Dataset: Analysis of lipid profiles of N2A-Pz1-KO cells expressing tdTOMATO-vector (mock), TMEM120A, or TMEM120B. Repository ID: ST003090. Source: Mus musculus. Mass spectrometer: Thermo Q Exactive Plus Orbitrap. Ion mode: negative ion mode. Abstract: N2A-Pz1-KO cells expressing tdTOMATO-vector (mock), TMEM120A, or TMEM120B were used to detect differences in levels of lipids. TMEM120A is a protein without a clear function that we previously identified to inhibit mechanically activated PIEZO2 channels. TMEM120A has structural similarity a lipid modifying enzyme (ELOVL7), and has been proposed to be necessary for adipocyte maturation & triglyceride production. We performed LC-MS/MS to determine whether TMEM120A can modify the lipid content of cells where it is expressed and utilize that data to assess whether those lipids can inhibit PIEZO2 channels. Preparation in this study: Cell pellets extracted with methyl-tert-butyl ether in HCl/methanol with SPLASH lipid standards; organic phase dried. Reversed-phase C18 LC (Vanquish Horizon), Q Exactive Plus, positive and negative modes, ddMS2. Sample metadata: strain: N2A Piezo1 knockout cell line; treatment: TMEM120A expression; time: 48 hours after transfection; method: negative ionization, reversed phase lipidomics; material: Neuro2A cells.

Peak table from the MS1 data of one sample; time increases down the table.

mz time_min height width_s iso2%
687.498 13.30 6.0e4 13 -
352.330 13.30 5.4e4 12 -
445.063 13.30 4.3e4 12 -
769.235 13.31 1.3e5 11 -
768.514 13.31 1.3e5 13 -
289.031 13.31 6.3e4 18 -
836.605 13.31 5.1e4 7 -
791.266 13.31 5.1e4 13 -
986.783 13.31 4.4e4 9 -
651.407 13.31 4.0e4 7 -
874.573 13.32 2.4e5 13 -
712.493 13.32 2.0e5 23 -
659.502 13.32 2.0e5 16 -
763.462 13.32 7.3e4 14 -
795.542 13.32 5.9e4 10 -
722.499 13.32 5.3e4 13 -
775.599 13.33 2.7e5 11 -
877.584 13.33 2.6e5 15 -
351.327 13.33 1.8e5 10 -
854.606 13.33 8.1e4 14 -
786.511 13.33 6.8e4 9 -
874.337 13.33 6.7e4 10 -
776.264 13.33 6.5e4 8 -
765.606 13.33 5.1e4 3 -
718.512 13.33 4.9e4 9 -
316.907 13.33 4.2e4 7 -
763.601 13.34 2.8e5 10 -
1127.730 13.34 1.3e5 10 -
648.388 13.34 9.6e4 15 -
497.421 13.34 7.4e4 11 -
1129.235 13.34 6.6e4 10 -
515.389 13.34 6.0e4 9 -
837.609 13.34 4.5e4 4 -
327.180 13.34 4.4e4 7 -
933.628 13.34 4.3e4 5 -
284.259 13.35 1.3e5 8 -
698.441 13.35 7.7e4 11 -
986.499 13.35 5.4e4 6 -
202.940 13.35 4.8e4 6 -
215.092 13.35 4.4e4 10 -
874.592 13.35 1.1e5 13 -
749.556 13.35 8.7e4 18 -
473.282 13.35 7.6e4 18 -
523.020 13.35 5.3e4 6 -
267.160 13.35 5.1e4 5 -
715.439 13.35 4.4e4 6 -
578.346 13.35 4.0e4 6 -
853.604 13.36 2.4e5 19 -
794.257 13.36 1.3e5 15 -
257.240 13.36 9.0e4 22 -
651.912 13.36 5.8e4 4 -
580.494 13.36 5.5e4 8 -
534.488 13.36 5.5e4 8 -
848.547 13.36 4.4e4 7 -
694.468 13.37 1.3e5 12 -
770.498 13.37 1.1e5 13 -
923.584 13.37 9.8e4 9 -
742.518 13.37 6.9e4 4 -
717.528 13.37 6.2e4 2 -
842.332 13.37 5.6e4 7 -
270.252 13.37 4.9e4 6 -
483.348 13.37 4.7e4 5 -
777.606 13.37 4.7e4 5 -
860.567 13.37 4.3e4 7 -
1128.232 13.38 1.4e5 10 -
814.525 13.38 1.1e5 7 -
980.586 13.38 7.8e4 8 -
736.558 13.38 6.6e4 6 -
889.356 13.38 4.8e4 5 -
650.440 13.39 2.6e5 16 -
880.598 13.39 8.4e4 12 -
677.505 13.40 1.3e5 13 -
793.288 13.40 9.3e4 11 -
660.505 13.40 9.3e4 12 -
477.358 13.40 7.2e4 10 -
1140.737 13.40 7.2e4 10 -
608.356 13.40 4.1e4 7 -
748.553 13.41 2.0e5 15 -
735.555 13.41 1.9e5 15 -
714.436 13.41 7.6e4 9 -
901.639 13.41 5.1e4 4 -
229.969 13.41 4.7e4 11 -
888.353 13.41 1.2e5 8 -
742.538 13.41 1.1e5 8 -
820.589 13.41 9.9e4 11 -
839.624 13.41 7.1e4 7 -
592.362 13.41 5.4e4 9 -
900.608 13.41 5.3e4 9 -
242.221 13.41 4.6e4 3 -
213.150 13.41 4.6e4 6 -
846.343 13.43 2.5e5 11 -
832.570 13.43 2.1e5 11 -
1135.722 13.43 1.0e5 6 -
878.641 13.43 5.4e4 4 -
893.626 13.44 2.7e5 7 -
922.581 13.44 1.8e5 9 -
820.555 13.44 1.8e5 11 -
726.519 13.44 1.6e5 10 -
878.616 13.44 1.4e5 13 -
873.638 13.44 1.0e5 8 -
